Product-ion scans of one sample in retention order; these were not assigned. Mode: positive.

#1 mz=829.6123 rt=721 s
{"mz": [250.177,405.297,406.295,443.280,447.308,448.310,449.318],
 "intensity": [34,120,40,40,999,266,41]}

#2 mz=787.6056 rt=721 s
{"mz": [184.074,236.164,250.176,266.176,403.290,405.227,405.298,406.300,407.307,447.308,507.257,508.261,519.292,785.480],
 "intensity": [274,42,138,94,52,31,999,314,74,39,93,30,55,557]}

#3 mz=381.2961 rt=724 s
{"mz": [130.999,140.984,143.002,153.022,155.014,157.018,167.010,167.036,169.015,170.996,171.032,174.990,176.984,181.049,184.986,185.012,186.016,187.005,189.006,191.001,195.068,197.005,199.000,199.028,203.019,205.017,213.038,215.033],
 "intensity": [404,172,404,313,191,291,168,298,238,404,231,727,237,273,183,765,141,285,999,358,226,142,335,384,381,219,251,145]}

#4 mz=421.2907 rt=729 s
{"mz": [95.087,109.065,121.066,131.001,131.083,136.052,137.059,138.064,139.064,151.068,153.021,155.017,163.077,174.976,177.091,178.094,179.062,179.104,185.012,189.007,191.107,197.062,203.029,212.032,213.040,217.036,225.043,421.296],
 "intensity": [75,62,43,64,58,68,999,268,44,51,85,40,202,59,895,194,45,41,72,85,406,58,48,49,77,73,85,52]}

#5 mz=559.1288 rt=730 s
{"mz": [95.088,207.030,209.027,223.063,224.062,225.049,226.055,227.039,228.035,266.991,268.999,281.052,283.045,285.014,286.010,287.007,288.007,299.060,300.059,301.058,302.062,355.072,356.073,357.066,358.065,359.071,361.023,559.131],
 "intensity": [7,10,15,55,23,57,18,35,13,9,10,8,12,30,25,41,16,42,22,40,23,18,16,37,27,8,8,999]}

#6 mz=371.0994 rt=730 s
{"mz": [147.066,149.044,151.020,167.055,169.036,225.042,250.967,265.020,266.999,268.001,268.978,269.976,270.973,281.051,282.059,283.031,285.010,286.010,287.009,299.060,300.062,301.057,303.022],
 "intensity": [30,40,34,89,52,72,50,68,401,123,307,54,33,118,31,194,999,269,117,416,105,47,73]}

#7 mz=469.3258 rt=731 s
{"mz": [187.036,188.041,469.326],
 "intensity": [999,114,110]}

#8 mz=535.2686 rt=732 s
{"mz": [167.056,207.032,223.063,224.062,225.042,226.044,267.000,267.998,268.978,281.052,283.029,285.010,286.013,287.001,299.062,300.061,303.018,355.070,356.070,357.075,359.030,371.100,373.082,447.213,463.289,476.247,507.270,535.269],
 "intensity": [37,73,418,43,405,72,167,31,39,110,42,596,94,39,413,91,39,617,151,30,47,46,44,26,30,29,25,999]}

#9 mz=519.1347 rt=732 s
{"mz": [147.066,149.044,165.088,167.053,184.076,197.084,211.974,221.075,223.065,225.042,239.096,268.004,281.051,282.051,283.036,285.001,299.060,300.061,301.053,301.159,326.961,344.978,345.970,359.031,415.036,416.045,459.238,517.379],
 "intensity": [98,455,53,394,70,55,65,57,108,332,117,70,251,83,97,84,999,203,118,52,80,225,94,125,168,52,53,161]}

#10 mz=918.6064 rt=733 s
{"mz": [319.236,337.250,357.278,380.190,419.309,488.274,490.296,491.299,492.304,508.306,509.302,527.314,846.552,864.578,900.605],
 "intensity": [47,301,65,41,34,37,999,254,100,106,70,46,49,35,64]}

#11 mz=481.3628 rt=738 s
{"mz": [187.005,193.086,205.020,213.051,245.155,298.041,333.238,481.364],
 "intensity": [60,63,57,65,55,56,57,999]}

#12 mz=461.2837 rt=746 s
{"mz": [107.087,109.101,137.093,164.083,165.090,166.096,205.121,414.348,415.349,461.288],
 "intensity": [33,35,74,107,999,149,73,50,41,61]}

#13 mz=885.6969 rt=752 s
{"mz": [305.279,454.340,455.343,456.346,457.351,885.691],
 "intensity": [31,999,340,75,32,101]}

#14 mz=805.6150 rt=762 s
{"mz": [125.019,146.982,184.071,186.075,313.268,405.296,406.299,407.306,421.314,423.252,423.308,424.312,621.482,803.498],
 "intensity": [33,44,261,32,57,999,209,60,38,36,918,298,34,37]}

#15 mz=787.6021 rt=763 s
{"mz": [113.091,124.996,125.023,184.030,184.073,185.074,223.148,293.143,313.277,335.252,349.235,378.302,405.298,406.298,407.304,423.310,424.311,425.306,502.261,524.509,525.490,525.521,601.398,644.974,678.220,783.577],
 "intensity": [36,64,59,40,999,84,35,58,40,51,48,38,620,413,72,178,48,44,37,124,60,74,38,38,36,37]}

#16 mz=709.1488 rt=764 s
{"mz": [129.089,144.994,184.074,185.076,211.099,223.064,262.252,299.066,300.058,301.062,309.137,356.056,357.063,431.086,535.496,535.548,707.526,709.150],
 "intensity": [45,49,46,49,45,81,67,45,76,103,83,67,131,53,58,87,55,999]}

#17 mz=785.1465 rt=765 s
{"mz": [184.073,185.074,524.504,785.144],
 "intensity": [999,60,39,212]}

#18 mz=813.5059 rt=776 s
{"mz": [117.097,184.075,195.096,281.136,313.266,336.238,409.324,410.331,411.327,412.208,423.306,424.301,519.293,520.301,535.284,536.282,597.436,813.514],
 "intensity": [28,241,35,28,35,26,32,52,38,25,34,29,45,42,96,39,29,999]}

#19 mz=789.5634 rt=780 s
{"mz": [123.040,137.135,184.072,185.075,186.080,211.093,267.111,275.201,277.223,293.115,295.154,296.156,335.200,335.256,351.255,382.279,397.272,410.327,415.285,521.320,771.547,786.425,787.489,787.557,789.563],
 "intensity": [36,25,346,89,23,29,21,22,64,22,42,35,25,57,39,21,61,24,83,26,30,24,42,89,999]}

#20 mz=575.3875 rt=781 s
{"mz": [91.056,95.081,105.070,119.085,121.099,123.043,123.117,125.098,131.089,147.120,151.110,161.130,163.143,187.145,191.106,195.056,235.164,263.243,264.238,277.215,279.237,293.134,294.135,295.227,473.356,515.416,573.385,573.437],
 "intensity": [39,63,41,39,48,44,48,46,80,56,39,57,46,40,181,39,40,46,44,66,46,999,109,79,58,40,57,52]}

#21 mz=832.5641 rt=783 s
{"mz": [97.102,133.108,184.070,209.082,239.240,262.252,263.236,280.262,313.275,314.279,321.135,360.230,404.310,405.307,422.327,434.267,464.274,520.310,573.480,575.500,576.494,654.480,672.504,673.452,673.502,832.568],
 "intensity": [49,42,87,34,62,197,65,189,999,142,33,159,44,67,285,104,32,39,136,227,58,49,237,62,71,79]}

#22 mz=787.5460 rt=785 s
{"mz": [133.100,165.095,184.073,185.073,186.069,193.079,223.097,229.145,253.098,275.197,337.161,337.278,357.271,358.277,395.258,396.262,617.484,787.547],
 "intensity": [26,23,731,34,31,34,27,28,24,33,24,51,39,25,101,33,23,999]}

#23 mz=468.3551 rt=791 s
{"mz": [131.091,160.074,186.064,211.878,305.279,468.357],
 "intensity": [50,114,173,48,65,999]}

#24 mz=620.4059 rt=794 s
{"mz": [289.944,290.929,291.940,329.956,331.953,333.947,351.962,353.956,373.963,393.970,395.971,413.976,415.973,455.988,457.983,475.993,477.990,478.986,540.006,541.007,558.017,559.019,620.412],
 "intensity": [66,30,53,40,107,34,98,45,36,182,40,125,144,176,40,198,406,42,999,94,278,38,40]}

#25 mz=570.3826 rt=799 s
{"mz": [182.049,183.049,194.050,196.064,197.068,207.170,226.993,229.046,250.113,251.118,252.109,263.239,283.284,284.050,302.065,312.333,399.281,427.996,502.309,514.321,515.321,570.381],
 "intensity": [999,99,221,220,64,60,45,45,455,164,66,44,59,90,126,72,46,71,252,357,144,278]}

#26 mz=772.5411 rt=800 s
{"mz": [142.084,184.072,210.080,283.085,313.271,314.274,342.282,362.305,363.306,364.302,371.132,380.312,389.250,460.275,769.495,770.497],
 "intensity": [106,210,58,50,203,93,47,999,205,45,54,80,48,47,168,132]}

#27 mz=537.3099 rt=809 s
{"mz": [91.053,101.023,109.068,109.104,110.106,127.043,179.073,193.081,195.098,224.255,256.263,262.253,274.273,281.251,282.278,283.261,284.294,285.301,302.304,309.280,311.294,312.297,405.306,535.265,537.309],
 "intensity": [25,22,21,19,19,19,21,25,36,19,581,104,26,23,20,408,482,20,85,27,453,24,20,69,999]}

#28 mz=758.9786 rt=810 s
{"mz": [107.086,143.070,175.119,184.074,185.074,200.025,228.038,233.153,237.100,245.230,250.254,262.252,263.255,277.180,280.261,281.266,285.069,291.181,305.125,307.125,311.077,371.263,411.221,469.290,516.492,534.492,608.419,755.542],
 "intensity": [115,55,54,999,60,56,50,61,52,55,65,536,112,84,69,65,82,53,64,56,77,53,54,50,86,55,59,51]}

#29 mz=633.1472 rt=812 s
{"mz": [151.037,223.063,224.064,225.042,227.041,282.057,283.051,285.008,286.016,287.009,288.000,299.062,300.059,301.068,355.066,356.069,357.067,358.041,358.070,359.030,359.072,360.031,361.025,362.027,373.105,374.092,519.394,633.148],
 "intensity": [23,60,39,65,39,23,26,33,25,53,26,72,25,46,40,57,119,18,58,21,38,34,44,20,19,31,30,999]}

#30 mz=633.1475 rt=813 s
{"mz": [167.056,223.063,224.064,225.053,226.048,227.039,268.989,281.051,283.046,285.008,286.009,287.006,288.005,299.063,300.068,301.059,302.056,355.070,356.069,357.067,358.072,359.027,360.027,361.029,362.021,373.097,431.085,633.149],
 "intensity": [14,66,45,67,21,23,16,13,15,48,30,71,32,48,32,56,19,83,82,140,55,19,27,34,13,15,23,999]}

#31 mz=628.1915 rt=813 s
{"mz": [149.045,167.055,207.032,223.064,224.063,225.043,226.043,266.999,281.051,282.051,285.010,286.009,287.009,297.083,299.062,300.061,301.060,303.020,341.018,355.069,356.069,357.067,359.028,360.029,371.101,372.101,373.084,429.089],
 "intensity": [69,103,50,586,138,352,75,135,114,43,580,117,63,65,580,166,76,46,100,999,347,189,303,85,125,62,54,61]}

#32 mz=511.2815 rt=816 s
{"mz": [137.060,142.937,144.937,228.230,256.265,274.281,282.284,283.260,284.262,353.187],
 "intensity": [129,999,88,118,215,54,64,212,66,60]}

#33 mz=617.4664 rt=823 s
{"mz": [107.084,123.042,125.995,162.901,229.924,265.941,269.936,270.988,271.120,276.933,322.246,331.952,335.224,336.227,339.251,351.954,352.942,373.964,413.979,415.981,455.987,457.974,475.993,477.990,538.006,540.004,558.012,615.448],
 "intensity": [157,156,119,107,108,161,193,98,99,99,100,137,440,108,508,185,168,117,188,187,359,103,266,564,102,999,550,248]}

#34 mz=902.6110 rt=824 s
{"mz": [236.091,321.256,339.268,357.276,358.197,358.280,490.297,492.311,493.314,494.326,510.324,848.582,866.599,902.612],
 "intensity": [40,74,135,46,30,41,41,999,473,47,57,41,37,32]}

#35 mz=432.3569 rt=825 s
{"mz": [135.079,151.076,152.083,163.109,164.083,173.094,177.093,189.090,190.097,191.106,192.111,203.107,205.122,295.298],
 "intensity": [66,324,110,41,264,38,72,157,42,999,157,41,72,34]}

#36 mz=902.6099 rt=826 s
{"mz": [321.256,339.267,340.275,357.278,492.310,493.313,494.319,510.322,848.578,866.590],
 "intensity": [56,155,34,83,999,346,57,45,36,43]}

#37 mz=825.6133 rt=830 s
{"mz": [109.099,184.077,187.147,241.195,287.199,357.273,358.278,397.309,398.311,399.321,753.609,771.590],
 "intensity": [31,35,36,53,31,186,38,999,270,63,34,38]}

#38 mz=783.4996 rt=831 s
{"mz": [121.100,184.073,185.074,311.263,321.242,437.193,505.279,506.280,519.291,520.294,783.502],
 "intensity": [36,999,47,33,34,31,74,59,58,45,452]}

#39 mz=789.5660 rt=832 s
{"mz": [82.946,165.092,184.073,185.075,194.167,209.083,238.253,397.278,443.250,729.002,789.564],
 "intensity": [35,56,521,51,36,40,39,41,36,38,999]}

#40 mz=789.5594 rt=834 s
{"mz": [184.072,185.078,190.899,239.240,357.284,358.273,359.282,397.272,398.273,415.285,416.288,789.565],
 "intensity": [72,9,7,7,14,12,12,58,10,55,19,999]}

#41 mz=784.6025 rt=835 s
{"mz": [163.145,184.073,185.075,243.213,339.263,357.240,357.279,358.283,359.279,375.289,415.292,519.296],
 "intensity": [33,770,46,40,95,130,999,293,43,30,31,31]}

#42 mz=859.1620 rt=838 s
{"mz": [129.074,221.107,224.063,251.124,257.200,281.062,283.021,300.062,359.032,360.030,413.202,414.197,429.188,431.203,487.212,730.435,762.478,811.549,823.508,825.431,826.495,857.557,859.163],
 "intensity": [41,43,48,53,46,44,67,41,40,54,88,52,57,58,41,41,48,49,185,46,40,45,999]}

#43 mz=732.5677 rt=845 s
{"mz": [95.085,121.102,133.089,135.114,149.134,150.137,173.134,184.074,185.077,201.165,211.150,215.182,229.155,247.170,271.202,277.202,297.261,309.244,313.270,321.263,339.269,357.279,358.282,414.302,415.301,713.494,714.478,730.538],
 "intensity": [70,82,63,125,97,72,90,357,79,104,69,94,63,90,62,72,68,97,58,165,267,488,109,999,165,60,66,57]}

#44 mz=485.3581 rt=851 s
{"mz": [85.028,105.073,109.067,127.039,154.991,160.008,165.087,166.985,167.002,170.993,174.991,185.007,187.030,188.968,189.006,191.024,197.077,209.077,209.968,220.998,241.076,254.997,269.110,313.274,331.190,333.165,483.355,485.359],
 "intensity": [43,41,35,52,36,36,49,49,54,36,85,74,43,58,58,41,36,43,46,38,34,34,40,47,38,36,36,999]}

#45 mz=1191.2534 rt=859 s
{"mz": [131.084,135.119,149.133,261.221,277.217,332.150,335.150,335.259,336.260,337.152,349.168,407.171,409.178,411.177,479.205,479.308,481.189,497.310,498.314,499.318,571.235,572.221,573.235,804.013,804.502,831.457,832.460,833.452],
 "intensity": [78,65,55,184,57,55,142,659,111,103,69,118,104,126,69,68,51,999,375,152,76,70,71,55,88,388,251,157]}

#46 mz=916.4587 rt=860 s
{"mz": [123.041,143.957,301.065,328.156,329.154,330.141,330.169,335.261,336.263,342.145,343.135,344.139,361.137,363.253,372.171,374.125,400.197,402.143,402.185,403.189,419.177,420.194,490.198,564.227,797.514,824.440,825.476],
 "intensity": [55,65,67,91,547,67,53,60,73,63,59,91,86,54,73,58,70,117,999,444,56,107,109,65,122,153,88]}

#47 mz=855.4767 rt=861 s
{"mz": [191.076,261.211,335.260,519.290,797.429,797.515,798.525,799.507,799.548,853.593],
 "intensity": [54,61,61,256,79,999,374,63,142,73]}

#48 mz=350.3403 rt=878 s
{"mz": [86.098,107.091,149.104,182.950,191.184,209.882,214.086,236.905,281.103,350.342],
 "intensity": [232,54,54,50,63,61,53,57,61,999]}

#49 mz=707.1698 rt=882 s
{"mz": [134.983,223.063,224.059,225.069,226.044,268.994,285.009,287.005,299.057,301.064,313.271,343.020,355.070,356.070,357.070,358.069,359.024,359.059,361.027,371.097,495.266,534.524,551.333,552.313,607.388,648.426,704.405,707.170],
 "intensity": [48,90,28,28,38,29,43,55,84,41,31,45,119,79,128,53,45,33,48,26,40,29,52,30,58,53,47,999]}

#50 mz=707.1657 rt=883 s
{"mz": [167.055,223.064,224.063,225.049,226.044,227.040,281.051,283.047,285.010,286.010,287.006,299.064,300.063,301.061,343.014,355.070,356.070,357.068,358.069,359.030,360.029,361.026,362.027,371.097,373.094,429.085,431.089,707.169],
 "intensity": [13,57,25,32,13,13,17,15,32,20,35,50,35,61,16,75,61,120,39,41,36,51,24,14,22,16,21,999]}

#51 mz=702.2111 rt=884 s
{"mz": [149.043,167.056,223.064,224.064,225.043,267.000,281.052,285.010,286.011,297.083,299.061,300.063,301.058,341.017,342.017,355.070,356.070,357.069,359.028,360.028,361.026,371.100,372.100,373.081,429.088,430.091,431.087,445.121],
 "intensity": [56,98,492,87,226,85,155,364,70,79,565,114,61,127,44,999,324,161,462,153,92,196,66,46,193,73,45,45]}

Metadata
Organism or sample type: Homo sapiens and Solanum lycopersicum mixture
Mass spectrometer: maXis
Preparation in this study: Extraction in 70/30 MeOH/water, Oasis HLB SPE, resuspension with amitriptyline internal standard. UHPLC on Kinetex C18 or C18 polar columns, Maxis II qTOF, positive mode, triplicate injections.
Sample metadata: extract: 70/30 methanol/water, SPE Oasis HLB; material: mixture of human serum (NIST SRM 1950), human fecal extracts and tomato seedling extract; serum percent: 25
Title: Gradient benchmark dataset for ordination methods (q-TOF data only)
